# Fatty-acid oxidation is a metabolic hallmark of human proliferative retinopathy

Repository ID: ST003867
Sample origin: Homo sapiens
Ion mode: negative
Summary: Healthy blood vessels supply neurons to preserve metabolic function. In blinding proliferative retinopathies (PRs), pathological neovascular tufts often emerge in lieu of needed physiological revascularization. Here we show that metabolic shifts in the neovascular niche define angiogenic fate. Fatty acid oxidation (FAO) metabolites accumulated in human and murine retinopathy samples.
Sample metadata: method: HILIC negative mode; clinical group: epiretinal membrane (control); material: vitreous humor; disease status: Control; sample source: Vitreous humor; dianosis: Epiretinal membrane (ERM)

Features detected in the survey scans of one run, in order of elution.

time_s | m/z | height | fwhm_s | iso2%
425 | 205.072 | 3.3e5 | 8 | -
425 | 142.999 | 2.8e5 | 6 | -
425 | 115.004 | 8.3e5 | 3 | -
427 | 105.019 | 1.6e6 | 5 | -
427 | 127.001 | 8.0e5 | 1 | -
427 | 187.061 | 2.0e5 | 10 | -
427 | 127.001 | 7.5e5 | 6 | -
427 | 175.037 | 1.9e5 | 8 | -
428 | 130.051 | 7.7e5 | 3 | -
429 | 114.020 | 3.3e5 | 5 | -
429 | 173.046 | 2.8e5 | 11 | -
429 | 156.030 | 2.0e5 | 4 | -
429 | 130.051 | 9.4e5 | 2 | -
429 | 88.040 | 3.2e5 | 6 | -
429 | 175.061 | 2.0e5 | 6 | -
430 | 76.970 | 1.7e6 | 3 | -
430 | 142.020 | 8.2e5 | 4 | -
430 | 119.017 | 5.7e5 | 6 | -
430 | 99.045 | 5.1e5 | 5 | -
430 | 187.098 | 4.3e5 | 8 | -
430 | 173.082 | 2.8e5 | 6 | -
430 | 243.160 | 1.8e5 | 6 | -
430 | 176.043 | 1.3e6 | 5 | -
430 | 115.004 | 1.3e6 | 5 | -
430 | 159.066 | 4.5e5 | 7 | -
430 | 142.999 | 2.4e5 | 3 | -
430 | 131.035 | 6.5e5 | 2 | -
430 | 213.075 | 2.2e5 | 5 | -
431 | 162.049 | 3.7e5 | 6 | -
432 | 145.051 | 9.2e5 | 9 | -
432 | 141.020 | 3.3e5 | 1 | -
432 | 105.019 | 1.5e6 | 3 | -
432 | 117.019 | 6.0e5 | 8 | -
433 | 147.030 | 4.1e5 | 2 | -
433 | 142.999 | 2.6e5 | 2 | -
433 | 191.056 | 2.6e5 | 12 | -
433 | 175.061 | 2.3e5 | 7 | -
433 | 105.019 | 1.6e6 | 2 | -
434 | 76.970 | 1.8e6 | 5 | -
434 | 157.051 | 1.7e5 | 6 | -
434 | 175.025 | 6.2e5 | 57 | -
435 | 142.020 | 7.5e5 | 9 | -
435 | 142.999 | 2.4e5 | 4 | -
435 | 127.001 | 6.8e5 | 3 | -
435 | 175.035 | 2.4e5 | 13 | -
435 | 152.986 | 1.8e5 | 6 | -
435 | 132.038 | 1.8e5 | 6 | -
435 | 105.019 | 1.6e6 | 2 | -
435 | 408.284 | 3.1e5 | 161 | -
436 | 176.043 | 1.5e6 | 142 | -
436 | 73.029 | 6.4e5 | 2 | -
436 | 87.045 | 4.3e5 | 7 | -
436 | 147.030 | 1.3e6 | 4 | -
436 | 235.046 | 2.3e5 | 4 | -
437 | 108.996 | 1.2e6 | 5 | -
437 | 73.029 | 1.1e6 | 1 | -
437 | 129.019 | 3.8e5 | 8 | -
437 | 212.065 | 3.7e5 | 45 | -
437 | 121.030 | 2.5e5 | 20 | -
437 | 175.036 | 2.3e5 | 7 | -
438 | 99.008 | 7.9e5 | 2 | -
438 | 141.020 | 3.5e5 | 2 | -
438 | 212.086 | 3.2e5 | 53 | -
440 | 135.030 | 5.1e5 | 18 | -
440 | 99.009 | 9.4e5 | 4 | -
440 | 142.999 | 2.1e5 | 5 | -
440 | 205.036 | 1.7e5 | 6 | -
440 | 172.951 | 2.2e5 | 7 | -
440 | 175.036 | 2.1e5 | 6 | -
441 | 105.019 | 1.5e6 | 2 | -
441 | 135.030 | 6.3e5 | 1 | -
442 | 116.007 | 1.7e5 | 6 | -
443 | 129.019 | 2.4e5 | 2 | -
443 | 142.020 | 7.0e5 | 21 | -
443 | 71.014 | 5.3e5 | 22 | -
443 | 163.025 | 3.7e5 | 6 | -
443 | 105.019 | 1.6e6 | 8 | -
443 | 135.030 | 7.0e5 | 3 | -
443 | 127.001 | 6.3e5 | 5 | -
444 | 108.996 | 1.1e6 | 5 | -
444 | 255.087 | 4.7e5 | 6 | -
444 | 175.037 | 1.9e5 | 4 | -
444 | 85.029 | 2.6e5 | 2 | -
445 | 156.991 | 7.7e5 | 34 | -
445 | 129.019 | 3.7e5 | 4 | -
445 | 142.999 | 2.3e5 | 3 | -
445 | 214.082 | 2.1e5 | 53 | -
445 | 99.045 | 1.1e6 | 2 | -
446 | 190.018 | 2.2e5 | 4 | -
446 | 161.046 | 6.0e5 | 5 | -
446 | 175.053 | 1.7e5 | 3 | -
446 | 112.040 | 8.8e5 | 4 | -
446 | 175.036 | 2.1e5 | 9 | -
446 | 142.999 | 2.1e5 | 1 | -
447 | 99.045 | 1.3e6 | 4 | -
448 | 76.970 | 1.9e6 | 2 | -
448 | 115.040 | 2.7e5 | 20 | -
448 | 213.074 | 2.1e5 | 8 | -
449 | 357.062 | 2.1e5 | 7 | -
449 | 149.009 | 2.5e5 | 4 | -
450 | 133.014 | 1.0e6 | 1 | -
450 | 76.970 | 1.8e6 | 1 | -
450 | 105.019 | 1.5e6 | 2 | -
450 | 212.084 | 2.9e5 | 34 | -
451 | 76.970 | 1.8e6 | 2 | -
451 | 105.019 | 1.6e6 | 3 | -
452 | 142.999 | 2.2e5 | 9 | -
453 | 131.035 | 8.6e5 | 2 | -
453 | 172.951 | 2.5e5 | 11 | -
453 | 108.996 | 1.1e6 | 7 | -
453 | 73.029 | 7.4e5 | 2 | -
453 | 172.964 | 2.2e5 | 8 | -
453 | 141.021 | 2.0e5 | 2 | -
453 | 76.970 | 1.8e6 | 4 | -
453 | 175.061 | 9.9e5 | 5 | -
453 | 115.004 | 1.2e6 | 2 | -
454 | 73.029 | 1.1e6 | 1 | -
454 | 129.056 | 1.6e5 | 22 | -
455 | 131.035 | 1.8e6 | 2 | -
455 | 115.004 | 1.2e6 | 2 | -
455 | 485.313 | 8.4e5 | 265 | -
455 | 127.001 | 6.1e5 | 8 | -
455 | 95.980 | 4.8e5 | 76 | -
455 | 132.996 | 2.8e5 | 91 | -
455 | 175.036 | 2.1e5 | 11 | -
455 | 73.029 | 1.4e6 | 1 | -
455 | 212.086 | 3.0e5 | 32 | -
455 | 213.075 | 2.1e5 | 4 | -
455 | 442.271 | 1.7e5 | 11 | -
456 | 127.001 | 5.3e5 | 5 | -
456 | 168.981 | 2.9e5 | 6 | -
456 | 131.035 | 1.6e6 | 1 | -
457 | 131.035 | 1.2e6 | 2 | -
457 | 163.025 | 2.8e5 | 9 | -
458 | 108.996 | 1.1e6 | 2 | -
458 | 71.014 | 3.8e5 | 10 | -
458 | 119.035 | 3.0e5 | 7 | -
458 | 115.004 | 1.3e6 | 7 | -
459 | 138.971 | 4.7e5 | 2 | -
460 | 191.056 | 2.5e5 | 4 | -
460 | 175.037 | 1.7e5 | 5 | -
460 | 108.996 | 1.0e6 | 6 | -
460 | 172.967 | 2.2e5 | 3 | -
460 | 205.072 | 1.7e5 | 12 | -
460 | 129.019 | 1.3e6 | 2 | -
460 | 138.971 | 4.8e5 | 3 | -
461 | 117.019 | 8.2e5 | 3 | -
461 | 118.999 | 3.8e5 | 6 | -
461 | 209.030 | 1.5e6 | 6 | -
461 | 71.014 | 4.4e5 | 19 | -
462 | 129.019 | 1.6e6 | 4 | -
462 | 105.019 | 1.6e6 | 5 | -
463 | 115.004 | 1.5e6 | 6 | -
463 | 85.029 | 6.9e5 | 4 | -
463 | 119.017 | 5.7e5 | 33 | -
463 | 127.001 | 5.1e5 | 3 | -
463 | 76.970 | 1.8e6 | 1 | -
464 | 213.075 | 2.0e5 | 7 | -
464 | 175.053 | 1.6e5 | 4 | -
464 | 117.019 | 6.5e5 | 5 | -
464 | 108.996 | 9.2e5 | 2 | -
464 | 172.951 | 2.8e5 | 10 | -
465 | 105.019 | 1.5e6 | 1 | -
465 | 127.001 | 4.7e5 | 3 | -
465 | 76.970 | 1.9e6 | 1 | -
466 | 129.019 | 6.0e5 | 3 | -
466 | 142.020 | 6.0e5 | 38 | -
466 | 142.999 | 2.1e5 | 9 | -
467 | 105.019 | 1.7e6 | 5 | -
467 | 108.996 | 9.7e5 | 2 | -
467 | 175.035 | 2.2e5 | 4 | -
467 | 157.051 | 1.6e5 | 9 | -
467 | 76.970 | 1.8e6 | 2 | -
467 | 96.960 | 7.1e5 | 1 | -
468 | 136.991 | 3.4e5 | 143 | -
469 | 115.004 | 9.7e5 | 6 | -
469 | 108.996 | 9.3e5 | 2 | -
469 | 175.036 | 2.1e5 | 23 | -
469 | 117.019 | 6.0e5 | 9 | -
469 | 127.001 | 5.1e5 | 7 | -
470 | 88.988 | 5.6e5 | 1 | -
471 | 89.024 | 1.9e6 | 2 | -
471 | 98.956 | 1.3e6 | 2 | -
471 | 141.020 | 1.7e5 | 2 | -
471 | 108.996 | 1.1e6 | 2 | -
471 | 105.019 | 1.5e6 | 4 | -
471 | 119.017 | 5.7e5 | 64 | -
472 | 209.030 | 6.7e5 | 4 | -
472 | 95.980 | 5.2e5 | 12 | -
472 | 291.021 | 2.0e5 | 31 | -
472 | 108.996 | 1.1e6 | 1 | -
472 | 165.041 | 1.1e6 | 4 | -
472 | 143.035 | 5.0e5 | 4 | -
472 | 127.077 | 4.9e5 | 6 | -
472 | 208.935 | 3.8e5 | 4 | -
472 | 191.020 | 2.0e5 | 4 | -
473 | 194.928 | 8.3e5 | 3 | -
473 | 118.942 | 3.7e5 | 6 | -
473 | 99.045 | 2.9e5 | 5 | -
473 | 216.909 | 4.9e5 | 3 | -
473 | 145.014 | 4.9e5 | 7 | -
473 | 101.024 | 4.7e5 | 10 | -
473 | 178.963 | 3.9e5 | 5 | -
473 | 97.959 | 2.8e5 | 4 | -
473 | 252.915 | 1.7e5 | 2 | -
474 | 200.945 | 1.9e5 | 6 | -
474 | 235.954 | 1.7e5 | 5 | -
475 | 141.020 | 1.6e5 | 2 | -
475 | 105.019 | 1.5e6 | 2 | -
475 | 122.025 | 4.0e5 | 2 | -
475 | 172.951 | 2.8e5 | 13 | -
476 | 166.015 | 4.9e5 | 5 | -
476 | 122.025 | 4.2e5 | 1 | -
477 | 105.019 | 1.5e6 | 3 | -
477 | 122.025 | 3.5e5 | 2 | -
477 | 127.001 | 4.5e5 | 3 | -
477 | 172.951 | 2.9e5 | 16 | -
477 | 130.087 | 1.6e5 | 45 | -
478 | 117.019 | 5.3e5 | 2 | -
478 | 212.065 | 2.8e5 | 18 | -
478 | 115.004 | 7.2e5 | 3 | -
479 | 351.094 | 1.7e5 | 31 | -
480 | 214.082 | 2.0e5 | 12 | -
481 | 514.302 | 3.4e5 | 44 | -
481 | 105.019 | 1.6e6 | 2 | -
481 | 115.004 | 6.9e5 | 2 | -
481 | 313.042 | 2.8e5 | 101 | -
482 | 213.075 | 2.1e5 | 5 | -
482 | 105.019 | 1.4e6 | 1 | -
482 | 108.996 | 7.5e5 | 1 | -
482 | 95.980 | 4.3e5 | 3 | -
482 | 493.318 | 3.7e5 | 42 | -
483 | 117.019 | 6.2e5 | 20 | -
483 | 254.020 | 1.9e5 | 26 | -
483 | 108.996 | 8.7e5 | 2 | -
483 | 115.004 | 7.0e5 | 1 | -
484 | 172.950 | 3.1e5 | 9 | -
484 | 291.102 | 2.0e5 | 25 | -
484 | 138.020 | 1.7e5 | 40 | -
485 | 76.970 | 1.8e6 | 7 | -
485 | 121.030 | 3.0e5 | 44 | -
485 | 172.952 | 2.8e5 | 3 | -
485 | 175.037 | 2.1e5 | 21 | -
486 | 105.019 | 1.5e6 | 5 | -
487 | 95.980 | 5.4e5 | 12 | -
488 | 141.021 | 1.6e5 | 2 | -
489 | 108.996 | 9.9e5 | 2 | -
489 | 142.999 | 1.6e5 | 3 | -
491 | 105.019 | 1.5e6 | 5 | -
491 | 175.037 | 2.1e5 | 3 | -
491 | 142.999 | 1.9e5 | 1 | -
491 | 89.024 | 1.8e6 | 4 | -
491 | 213.075 | 1.8e5 | 3 | -
491 | 133.014 | 1.8e5 | 8 | -
491 | 214.082 | 1.7e5 | 8 | -
492 | 108.996 | 8.6e5 | 4 | -
492 | 212.085 | 2.7e5 | 42 | -
492 | 175.037 | 2.1e5 | 5 | -
492 | 192.070 | 1.9e5 | 40 | -
492 | 214.082 | 1.6e5 | 6 | -
493 | 89.024 | 1.8e6 | 4 | -
493 | 121.030 | 6.0e5 | 3 | -
493 | 142.999 | 1.9e5 | 11 | -
494 | 108.996 | 8.6e5 | 3 | -
495 | 121.030 | 1.2e6 | 2 | -
496 | 105.019 | 1.5e6 | 2 | -
497 | 133.014 | 2.1e5 | 42 | -
497 | 89.024 | 1.9e6 | 5 | -
497 | 175.037 | 2.0e5 | 2 | -
498 | 108.996 | 8.8e5 | 4 | -
498 | 172.950 | 3.5e5 | 18 | -
498 | 175.035 | 2.1e5 | 20 | -
500 | 117.019 | 5.2e5 | 76 | -
500 | 95.980 | 4.7e5 | 5 | -
500 | 459.313 | 1.6e5 | 32 | -
501 | 240.871 | 1.7e5 | 7 | -
501 | 89.024 | 1.7e6 | 3 | -
502 | 105.019 | 1.4e6 | 3 | -
502 | 135.045 | 2.6e5 | 8 | -
503 | 179.035 | 5.9e5 | 7 | -
503 | 108.996 | 8.2e5 | 1 | -
503 | 136.991 | 3.4e5 | 25 | -
504 | 213.075 | 2.0e5 | 14 | -
505 | 105.019 | 1.4e6 | 3 | -
505 | 121.030 | 7.4e5 | 4 | -
505 | 112.937 | 7.7e5 | 2 | -
505 | 156.999 | 1.6e5 | 73 | -
506 | 254.982 | 1.7e6 | 6 | -
506 | 89.024 | 1.7e6 | 2 | -
506 | 214.082 | 2.0e5 | 18 | -
506 | 108.996 | 8.8e5 | 3 | -
507 | 142.999 | 1.8e5 | 6 | -
507 | 112.937 | 8.2e5 | 2 | -
507 | 95.980 | 5.6e5 | 6 | -
507 | 115.004 | 5.0e5 | 13 | -
508 | 105.019 | 1.3e6 | 1 | -
508 | 121.030 | 6.2e5 | 6 | -
508 | 155.947 | 7.6e5 | 107 | -
508 | 172.951 | 3.3e5 | 6 | -
508 | 212.065 | 2.9e5 | 56 | -
508 | 255.017 | 1.6e5 | 74 | -
509 | 94.982 | 1.6e5 | 2 | -
509 | 220.065 | 2.0e5 | 81 | -
510 | 105.019 | 1.4e6 | 2 | -
510 | 172.952 | 2.2e5 | 2 | -
510 | 224.971 | 1.7e5 | 5 | -
510 | 89.024 | 1.9e6 | 5 | -
510 | 136.991 | 3.9e5 | 6 | -
511 | 175.037 | 2.0e5 | 4 | -
512 | 108.996 | 8.7e5 | 4 | -
512 | 142.999 | 1.7e5 | 1 | -
512 | 96.976 | 4.6e5 | 100 | -
512 | 214.082 | 1.9e5 | 22 | -
513 | 471.159 | 1.6e6 | 8 | 4
513 | 155.947 | 7.1e5 | 2 | -
514 | 95.980 | 5.1e5 | 7 | -
515 | 172.950 | 3.1e5 | 3 | -
515 | 121.030 | 5.0e5 | 4 | -
515 | 89.024 | 1.6e6 | 5 | -
515 | 116.929 | 5.4e5 | 12 | -
516 | 108.996 | 8.3e5 | 4 | -
516 | 212.086 | 2.8e5 | 34 | -
517 | 95.980 | 5.1e5 | 7 | -
517 | 78.959 | 2.4e5 | 8 | -
517 | 105.019 | 1.3e6 | 1 | -
517 | 108.996 | 8.3e5 | 4 | -
517 | 136.991 | 3.5e5 | 10 | -
517 | 172.950 | 3.3e5 | 7 | -
518 | 213.074 | 1.9e5 | 2 | -
518 | 115.004 | 4.5e5 | 60 | -
518 | 105.019 | 1.4e6 | 3 | -
518 | 96.970 | 6.9e5 | 3 | -
518 | 121.030 | 4.7e5 | 61 | -
519 | 174.947 | 2.4e5 | 7 | -
520 | 76.970 | 1.9e6 | 2 | -
520 | 213.074 | 2.1e5 | 4 | -
521 | 89.024 | 1.7e6 | 3 | -
521 | 105.019 | 1.4e6 | 2 | -
521 | 155.947 | 7.6e5 | 8 | -
521 | 142.020 | 3.7e5 | 2 | -
522 | 116.929 | 5.8e5 | 7 | -
523 | 175.036 | 1.9e5 | 12 | -
524 | 89.024 | 1.7e6 | 2 | -
524 | 155.947 | 8.1e5 | 4 | -
524 | 105.019 | 1.3e6 | 3 | -
524 | 108.996 | 8.1e5 | 8 | -
524 | 142.020 | 4.1e5 | 11 | -
525 | 95.980 | 5.0e5 | 3 | -
527 | 212.088 | 1.8e5 | 6 | -
527 | 213.075 | 1.8e5 | 6 | -
527 | 172.950 | 3.4e5 | 6 | -
528 | 105.019 | 1.3e6 | 3 | -
528 | 175.036 | 1.8e5 | 9 | -
528 | 116.929 | 6.8e5 | 2 | -
529 | 108.996 | 7.3e5 | 15 | -
530 | 95.980 | 5.3e5 | 7 | -
530 | 214.969 | 2.1e5 | 61 | -
531 | 105.019 | 1.3e6 | 4 | -
531 | 155.947 | 8.1e5 | 4 | -
531 | 116.929 | 7.1e5 | 3 | -
531 | 129.019 | 1.6e5 | 13 | -
531 | 89.024 | 1.6e6 | 3 | -
532 | 116.929 | 7.5e5 | 1 | -
534 | 89.024 | 1.7e6 | 4 | -
534 | 172.968 | 2.7e5 | 7 | -
535 | 71.014 | 1.7e5 | 46 | -
535 | 73.029 | 1.6e5 | 47 | -
535 | 172.950 | 4.0e5 | 11 | -
535 | 175.036 | 2.0e5 | 13 | -
536 | 212.085 | 2.7e5 | 25 | -
536 | 214.082 | 1.7e5 | 12 | -
537 | 213.075 | 1.6e5 | 3 | -
537 | 105.019 | 1.3e6 | 13 | -
537 | 116.929 | 9.4e5 | 5 | -
537 | 95.980 | 5.7e5 | 6 | -
537 | 142.999 | 1.7e5 | 27 | -
537 | 89.024 | 1.6e6 | 3 | -
537 | 172.951 | 3.6e5 | 12 | -
537 | 142.020 | 3.6e5 | 5 | -
538 | 155.947 | 8.2e5 | 1 | -
539 | 175.036 | 1.8e5 | 5 | -
539 | 89.024 | 1.5e6 | 1 | -
540 | 95.980 | 4.9e5 | 3 | -
541 | 89.024 | 1.6e6 | 2 | -
541 | 142.020 | 3.8e5 | 6 | -
542 | 172.950 | 3.6e5 | 10 | -
542 | 155.947 | 8.1e5 | 5 | -
542 | 172.952 | 3.7e5 | 3 | -
542 | 133.014 | 1.7e5 | 38 | -
543 | 175.036 | 1.8e5 | 7 | -
543 | 135.030 | 3.3e5 | 37 | -
544 | 142.020 | 3.1e5 | 2 | -
544 | 155.947 | 7.4e5 | 1 | -
544 | 272.883 | 4.6e5 | 12 | -
545 | 195.906 | 3.9e5 | 12 | -
545 | 117.929 | 2.5e5 | 11 | -
546 | 155.947 | 8.6e5 | 5 | -
546 | 136.991 | 3.6e5 | 27 | -
546 | 212.067 | 2.7e5 | 4 | -
548 | 175.037 | 1.7e5 | 4 | -
